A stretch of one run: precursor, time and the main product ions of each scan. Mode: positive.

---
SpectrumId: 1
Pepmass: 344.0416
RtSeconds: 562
mz_array: [219.1292, 228.1205, 229.1241, 301.1430, 342.3668]
intensity_array: [116, 999, 102, 113, 150]

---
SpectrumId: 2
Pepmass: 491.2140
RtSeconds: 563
mz_array: [226.0586, 228.1199, 257.1272, 267.2672, 270.3127, 286.0763, 287.0692, 298.3495, 313.0054, 414.1282, 431.2990, 454.8104, 473.3801, 489.3466]
intensity_array: [238, 999, 169, 175, 248, 817, 314, 112, 238, 126, 268, 215, 142, 172]

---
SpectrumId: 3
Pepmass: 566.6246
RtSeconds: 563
mz_array: [80.9469, 188.1276, 281.2938, 282.2733, 283.2910, 284.2901, 311.3147, 327.3390, 348.1613, 391.3924, 409.9042, 507.3998, 508.4001, 564.6343]
intensity_array: [299, 170, 246, 236, 205, 172, 199, 185, 181, 181, 175, 177, 172, 999]

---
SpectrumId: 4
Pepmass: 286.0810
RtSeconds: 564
mz_array: [156.0791, 174.1024, 212.1230, 227.0865, 228.0875, 228.1186, 229.1238, 256.9072, 262.9051, 270.1545, 284.2870, 284.3307, 286.0836]
intensity_array: [56, 45, 49, 31, 62, 999, 45, 32, 46, 36, 111, 113, 104]

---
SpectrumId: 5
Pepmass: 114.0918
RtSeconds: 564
mz_array: [114.0276, 114.0904]
intensity_array: [124, 999]

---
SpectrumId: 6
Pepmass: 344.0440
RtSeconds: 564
mz_array: [228.1211, 229.2153, 229.8519, 230.7907, 246.0931, 281.0796, 282.0706, 282.1039, 342.1490, 342.2673]
intensity_array: [999, 115, 44, 67, 244, 222, 204, 255, 118, 215]

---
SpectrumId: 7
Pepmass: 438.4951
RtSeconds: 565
mz_array: [115.0508, 187.0169, 190.0237, 212.1454, 226.9745, 228.1127, 251.9272, 307.2209, 350.3508, 381.1385, 404.1999, 438.4974]
intensity_array: [134, 91, 124, 141, 165, 106, 124, 128, 59, 66, 177, 999]

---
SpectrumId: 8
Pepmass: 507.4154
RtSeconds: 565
mz_array: [111.1207, 113.1327, 146.9172, 208.2068, 228.1207, 258.8710, 283.2057, 346.0294, 350.9624, 441.3320, 462.9947, 485.8147, 505.3073, 505.5487]
intensity_array: [398, 541, 606, 244, 999, 588, 523, 357, 500, 273, 482, 369, 369, 351]

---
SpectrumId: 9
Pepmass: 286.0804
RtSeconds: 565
mz_array: [80.9456, 215.0919, 215.8912, 228.1193, 229.1207, 243.8845, 245.8694, 263.8896, 284.1389, 284.3010, 284.3459, 286.0776]
intensity_array: [42, 23, 37, 999, 109, 39, 23, 24, 27, 76, 48, 130]

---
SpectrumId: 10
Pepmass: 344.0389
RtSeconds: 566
mz_array: [168.0076, 187.1078, 228.1209, 229.1253, 281.1711, 284.9872, 309.1506]
intensity_array: [254, 149, 999, 171, 87, 142, 93]

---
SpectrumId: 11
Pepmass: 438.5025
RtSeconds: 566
mz_array: [218.0988, 229.1232, 230.1285, 231.0271, 232.0558, 354.9897, 356.2830, 357.1392, 381.1970, 402.3744, 419.3281, 421.2138, 436.2651, 438.4994]
intensity_array: [77, 58, 80, 118, 84, 63, 60, 65, 61, 48, 53, 73, 64, 999]

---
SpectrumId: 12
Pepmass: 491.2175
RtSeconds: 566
mz_array: [169.1895, 183.2107, 228.1232, 234.1360, 284.1821, 285.0848, 286.0790, 287.0877, 288.0694, 413.3278, 444.0627, 475.4421, 489.3047, 489.4069]
intensity_array: [163, 127, 999, 146, 119, 114, 547, 161, 133, 119, 107, 127, 106, 116]

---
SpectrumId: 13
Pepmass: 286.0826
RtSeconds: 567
mz_array: [80.9317, 169.0458, 228.1193, 229.1221, 258.0682, 261.9064]
intensity_array: [21, 125, 999, 277, 22, 131]

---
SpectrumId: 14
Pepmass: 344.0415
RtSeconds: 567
mz_array: [228.1202, 237.0867, 287.1284, 303.0430, 327.1978, 342.1508, 342.2688]
intensity_array: [999, 90, 80, 156, 68, 70, 108]

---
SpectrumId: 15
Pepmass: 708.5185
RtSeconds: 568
mz_array: [307.1096, 328.0762, 383.1483, 439.2026, 495.2674, 496.2636, 551.3307, 552.3322, 607.3810, 608.3806, 663.4511, 664.4601, 687.4762, 705.5130]
intensity_array: [184, 206, 307, 860, 999, 669, 583, 278, 360, 260, 741, 332, 199, 224]

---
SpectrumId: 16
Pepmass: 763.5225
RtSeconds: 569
mz_array: [101.0717, 102.0780, 117.0875, 228.1282, 256.0707, 269.1835, 280.1331, 462.3400, 618.3962, 703.5769, 708.6349, 759.5389, 761.7278, 761.8046]
intensity_array: [999, 79, 71, 91, 90, 74, 84, 79, 62, 84, 74, 93, 97, 112]

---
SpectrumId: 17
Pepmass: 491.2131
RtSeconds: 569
mz_array: [172.1711, 228.1124, 278.1093, 286.0775, 288.0789, 354.9730, 359.7928, 365.2364, 373.9754, 423.0339, 444.2123, 475.3893, 488.9581, 489.4142]
intensity_array: [342, 337, 382, 999, 528, 421, 241, 455, 410, 382, 359, 342, 275, 320]

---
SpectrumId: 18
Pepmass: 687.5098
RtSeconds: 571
mz_array: [101.0965, 115.1152, 173.1560, 175.1357, 232.1901, 243.1780, 272.1951, 301.2206, 309.2320, 389.2473, 445.3130, 478.9842, 684.4413, 685.4270]
intensity_array: [241, 326, 802, 315, 213, 365, 191, 208, 169, 189, 172, 184, 195, 999]

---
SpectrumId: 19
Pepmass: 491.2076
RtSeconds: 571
mz_array: [168.1886, 183.2170, 196.8687, 217.8554, 227.9226, 228.1191, 285.1300, 286.0780, 298.3473, 307.8080, 339.8060, 424.2708, 448.2971, 471.3970]
intensity_array: [239, 147, 172, 156, 200, 999, 163, 657, 168, 184, 193, 218, 158, 156]

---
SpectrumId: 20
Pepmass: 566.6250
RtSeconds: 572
mz_array: [87.0553, 145.0841, 282.2766, 283.2871, 296.3317, 302.0219, 310.3054, 312.3574, 361.1325, 482.3993, 523.9968, 564.3807, 564.6332, 566.6250]
intensity_array: [166, 135, 379, 188, 301, 135, 352, 146, 206, 166, 142, 275, 999, 798]

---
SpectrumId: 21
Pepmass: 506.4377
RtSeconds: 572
mz_array: [80.9468, 99.1203, 113.1351, 127.1501, 183.0649, 183.2103, 218.9680, 228.1206, 265.1907, 266.2041, 447.1208, 447.3930, 448.3471, 503.3410]
intensity_array: [296, 751, 443, 231, 321, 999, 300, 390, 260, 284, 268, 593, 244, 284]

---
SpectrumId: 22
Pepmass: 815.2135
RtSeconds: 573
mz_array: [221.0837, 225.0437, 240.0959, 266.9967, 281.0490, 282.0605, 299.0574, 355.0709, 356.0667, 357.0558, 429.0884, 430.0847, 503.1058, 504.1067]
intensity_array: [227, 118, 109, 178, 274, 185, 168, 999, 685, 106, 326, 106, 232, 107]

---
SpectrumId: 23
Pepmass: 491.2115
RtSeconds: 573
mz_array: [98.9818, 193.0232, 253.9109, 269.1303, 285.1376, 286.0812, 288.0753, 354.8985, 402.1101, 437.1806, 447.3763, 475.3961, 489.2867, 489.3228]
intensity_array: [319, 222, 200, 222, 229, 999, 313, 235, 245, 213, 222, 232, 239, 303]

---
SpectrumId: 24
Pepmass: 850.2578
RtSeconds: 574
mz_array: [147.0674, 207.0345, 223.0623, 267.0012, 285.0052, 297.0830, 299.0596, 341.0181, 355.0692, 356.0739, 371.0950, 807.9909, 816.2145, 850.2510]
intensity_array: [201, 219, 319, 396, 232, 306, 327, 346, 999, 353, 452, 409, 296, 249]

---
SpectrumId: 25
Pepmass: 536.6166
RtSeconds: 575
mz_array: [185.0742, 244.7939, 274.8001, 282.2786, 283.2828, 298.3601, 312.3655, 318.7883, 333.1813, 370.1548, 408.8032, 409.7811, 454.7751, 536.6109]
intensity_array: [118, 106, 172, 339, 146, 203, 94, 149, 192, 134, 98, 130, 94, 999]

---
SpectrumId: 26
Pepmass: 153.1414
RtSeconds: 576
mz_array: [152.0833, 152.1229, 153.0706, 153.1128, 153.1374]
intensity_array: [487, 191, 220, 283, 999]

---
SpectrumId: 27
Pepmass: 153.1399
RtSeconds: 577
mz_array: [112.0518, 153.1408]
intensity_array: [340, 999]

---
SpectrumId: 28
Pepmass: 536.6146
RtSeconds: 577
mz_array: [101.0719, 252.1701, 253.0420, 281.2942, 282.2770, 334.1150, 347.3626, 357.0603, 363.7765, 445.8450, 471.7891, 489.7944, 534.6029, 536.6086]
intensity_array: [104, 91, 143, 136, 458, 114, 85, 61, 70, 61, 70, 135, 117, 999]

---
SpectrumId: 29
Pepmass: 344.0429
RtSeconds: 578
mz_array: [210.0118, 227.7908, 228.1201, 229.0001, 231.9097, 252.8246, 257.9609, 286.2123, 298.0454, 303.2086]
intensity_array: [51, 34, 999, 175, 289, 57, 153, 161, 209, 164]

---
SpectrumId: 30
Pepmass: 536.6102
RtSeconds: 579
mz_array: [98.9938, 149.1429, 206.1393, 282.2784, 283.2780, 298.3492, 298.8059, 299.3020, 309.0981, 363.7820, 408.8213, 489.7891, 534.5916, 536.6162]
intensity_array: [104, 137, 139, 420, 176, 141, 101, 116, 84, 93, 146, 77, 76, 999]

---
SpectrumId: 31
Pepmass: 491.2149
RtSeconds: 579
mz_array: [82.9913, 139.1530, 228.1172, 267.2641, 286.0848, 288.0753, 306.2235, 365.2631, 367.8067, 412.0486, 413.8026, 465.7668, 475.2831, 488.3257]
intensity_array: [191, 208, 999, 236, 543, 336, 162, 216, 165, 194, 154, 154, 151, 176]

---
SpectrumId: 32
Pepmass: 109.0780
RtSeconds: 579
mz_array: [109.0760, 109.1032]
intensity_array: [999, 193]

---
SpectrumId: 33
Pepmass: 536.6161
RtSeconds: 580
mz_array: [207.0296, 228.1178, 251.0459, 272.9661, 281.2896, 282.2790, 283.2790, 290.7967, 292.8004, 299.0671, 318.7952, 363.7933, 453.8163, 533.5219]
intensity_array: [257, 602, 218, 257, 250, 999, 231, 325, 221, 228, 456, 280, 224, 234]

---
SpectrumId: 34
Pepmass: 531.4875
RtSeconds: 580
mz_array: [183.2101, 261.1034, 334.9448, 349.2293, 361.7942, 406.7850, 425.2078, 464.4738, 464.9987, 467.2304, 529.3214, 529.3500, 529.5956, 531.4818]
intensity_array: [120, 145, 149, 105, 105, 128, 101, 81, 100, 117, 166, 106, 85, 999]

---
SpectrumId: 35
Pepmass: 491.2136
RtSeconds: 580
mz_array: [228.1212, 233.1817, 270.3083, 286.0750, 287.0484, 288.0757, 300.0282, 327.0994, 417.2580, 445.2285, 455.3355, 456.1198, 476.2922, 488.3711]
intensity_array: [999, 96, 131, 566, 150, 431, 120, 103, 126, 182, 94, 103, 64, 126]

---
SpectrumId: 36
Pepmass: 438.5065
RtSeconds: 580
mz_array: [184.2080, 201.0986, 214.2558, 228.1238, 235.1343, 401.2752, 438.5041]
intensity_array: [81, 83, 166, 90, 91, 99, 999]

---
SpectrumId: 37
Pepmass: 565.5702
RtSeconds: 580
mz_array: [146.1617, 211.9858, 228.1222, 282.2739, 309.3258, 310.3188, 312.3239, 322.1116, 327.3373, 347.2765, 361.0062, 424.3987, 522.0370, 565.5670]
intensity_array: [502, 347, 766, 725, 554, 378, 435, 342, 502, 404, 435, 326, 445, 999]

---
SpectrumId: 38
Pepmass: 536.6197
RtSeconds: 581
mz_array: [90.9763, 228.1212, 282.2790, 283.2873, 286.0519, 299.3031, 299.3456, 309.1187, 330.1493, 331.1849, 363.7973, 454.7898, 497.2782, 534.4766]
intensity_array: [282, 999, 803, 346, 320, 615, 325, 338, 431, 384, 303, 508, 354, 402]

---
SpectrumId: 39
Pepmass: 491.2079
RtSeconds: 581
mz_array: [82.9460, 103.0486, 194.0897, 216.0741, 226.1019, 228.1186, 229.1262, 272.8058, 286.0800, 287.0830, 348.1819, 395.3620, 452.3948, 489.3695]
intensity_array: [235, 212, 226, 180, 192, 999, 282, 160, 947, 195, 235, 177, 203, 171]

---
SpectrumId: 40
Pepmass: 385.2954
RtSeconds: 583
mz_array: [158.1082, 182.0044, 228.1248, 260.0169, 317.0422, 329.0769, 334.0788, 385.2947]
intensity_array: [77, 91, 99, 117, 119, 47, 93, 999]

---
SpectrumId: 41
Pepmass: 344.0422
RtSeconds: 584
mz_array: [226.1059, 227.0959, 228.1255, 228.2425, 229.1133, 286.1076, 288.0543, 325.2380, 342.0805, 342.2466, 342.2697]
intensity_array: [101, 66, 999, 125, 119, 123, 73, 132, 77, 71, 88]

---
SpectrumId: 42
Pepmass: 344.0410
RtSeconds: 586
mz_array: [124.0880, 198.0610, 225.8747, 228.1199, 228.8300, 257.1043, 282.0511, 307.0941]
intensity_array: [87, 122, 63, 999, 37, 96, 63, 127]

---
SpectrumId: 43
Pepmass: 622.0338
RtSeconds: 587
mz_array: [267.9390, 268.9789, 272.9539, 292.9301, 294.2371, 329.9583, 332.9338, 339.2820, 379.9738, 411.9794, 453.1408, 542.0590, 582.2841, 622.0246]
intensity_array: [119, 107, 126, 99, 113, 114, 131, 110, 117, 152, 111, 117, 145, 999]

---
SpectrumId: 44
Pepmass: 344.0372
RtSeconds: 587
mz_array: [175.0715, 210.1051, 228.1198, 228.8692, 229.1234, 257.1329, 269.1385, 281.8678, 282.1344, 288.3480, 342.1454, 342.2741]
intensity_array: [144, 146, 999, 32, 251, 134, 57, 166, 136, 45, 140, 99]

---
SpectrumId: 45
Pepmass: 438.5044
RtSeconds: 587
mz_array: [149.0249, 191.9716, 205.0599, 228.0960, 228.1173, 240.2631, 286.0676, 323.3437, 382.2614, 396.2273, 396.9744, 405.0067, 436.4744, 438.5009]
intensity_array: [115, 68, 123, 108, 46, 67, 88, 111, 62, 67, 87, 76, 94, 999]

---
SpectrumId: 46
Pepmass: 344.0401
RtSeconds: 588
mz_array: [163.0744, 226.1016, 228.1213, 229.1219, 229.8224, 239.1515, 302.1244, 302.9138, 328.1591, 342.2520, 342.2876]
intensity_array: [176, 123, 999, 160, 58, 150, 120, 30, 130, 49, 187]

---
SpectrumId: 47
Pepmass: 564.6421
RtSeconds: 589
mz_array: [228.1234, 251.1304, 282.2790, 298.3368, 312.3788, 359.2653, 361.0622, 420.9454, 427.2440, 433.0299, 449.1508, 503.3405, 562.6086, 564.6371]
intensity_array: [132, 196, 270, 155, 108, 113, 117, 118, 146, 134, 110, 106, 204, 999]

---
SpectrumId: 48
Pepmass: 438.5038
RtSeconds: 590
mz_array: [93.0567, 180.9847, 226.0981, 228.1287, 245.0891, 261.1065, 322.0031, 356.7530, 396.1013, 396.9747, 397.1003, 419.8062, 435.2340, 438.5076]
intensity_array: [115, 88, 65, 114, 98, 74, 69, 80, 55, 46, 78, 71, 124, 999]

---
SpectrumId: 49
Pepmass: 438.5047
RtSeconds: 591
mz_array: [190.9260, 212.1716, 228.1187, 231.0234, 236.9925, 240.2669, 279.2072, 281.0291, 321.2473, 323.2528, 353.0616, 358.1703, 394.2165, 438.5006]
intensity_array: [65, 86, 137, 49, 83, 82, 70, 71, 75, 63, 76, 52, 51, 999]

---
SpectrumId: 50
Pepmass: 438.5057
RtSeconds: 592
mz_array: [80.9477, 101.0696, 183.8657, 231.1311, 377.0051, 380.1502]
intensity_array: [691, 999, 168, 588, 523, 737]

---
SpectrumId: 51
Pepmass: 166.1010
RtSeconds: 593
mz_array: [124.0860, 128.0604, 166.1000]
intensity_array: [252, 29, 999]

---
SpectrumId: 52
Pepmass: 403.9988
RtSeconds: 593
mz_array: [107.9769, 217.1256, 228.1199, 229.1221, 230.1251, 286.0776, 378.8731, 402.2711]
intensity_array: [203, 65, 999, 153, 240, 269, 225, 218]

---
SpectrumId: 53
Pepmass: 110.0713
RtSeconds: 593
mz_array: [109.0768, 110.0686]
intensity_array: [999, 450]

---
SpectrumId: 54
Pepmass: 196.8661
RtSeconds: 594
mz_array: [80.9473, 118.9713, 136.9714, 137.0699, 181.0666]
intensity_array: [999, 172, 50, 276, 175]

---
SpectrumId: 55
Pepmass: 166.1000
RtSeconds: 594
mz_array: [82.9439, 124.0920, 125.0805, 166.1009]
intensity_array: [219, 316, 289, 999]

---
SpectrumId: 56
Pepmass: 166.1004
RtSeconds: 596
mz_array: [124.0838, 125.0813, 137.9698, 148.0917, 166.1009]
intensity_array: [451, 186, 74, 77, 999]

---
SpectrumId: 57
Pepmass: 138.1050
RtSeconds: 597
mz_array: [122.0953, 138.1037]
intensity_array: [22, 999]

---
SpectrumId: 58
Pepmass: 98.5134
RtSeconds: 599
mz_array: [78.0014, 82.9964, 86.0045, 86.9882, 87.0044, 87.0334, 88.0049, 89.0069, 90.9537, 92.0444, 94.0697, 96.0093, 97.0102]
intensity_array: [441, 341, 138, 181, 999, 134, 534, 93, 171, 83, 162, 268, 341]

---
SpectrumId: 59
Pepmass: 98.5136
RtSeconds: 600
mz_array: [74.9429, 77.9994, 79.0033, 83.0023, 87.0055, 88.0045, 89.0084, 89.9160, 90.0117, 92.9496, 96.0090, 97.0066]
intensity_array: [133, 417, 190, 151, 999, 449, 236, 65, 150, 94, 499, 81]

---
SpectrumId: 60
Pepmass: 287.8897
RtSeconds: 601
mz_array: [172.8657, 190.8741, 200.8687, 218.0264, 218.8775, 226.8852, 236.8719, 240.8633, 246.8635, 247.8645, 249.9261, 264.8779, 282.8819, 283.8836]
intensity_array: [343, 251, 457, 228, 179, 272, 181, 206, 999, 527, 201, 351, 563, 216]

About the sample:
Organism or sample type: Homo sapiens
MS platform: maXis
Preparation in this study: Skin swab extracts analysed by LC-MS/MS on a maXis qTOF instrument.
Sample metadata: material: skin swab extract
Project: skin swabs
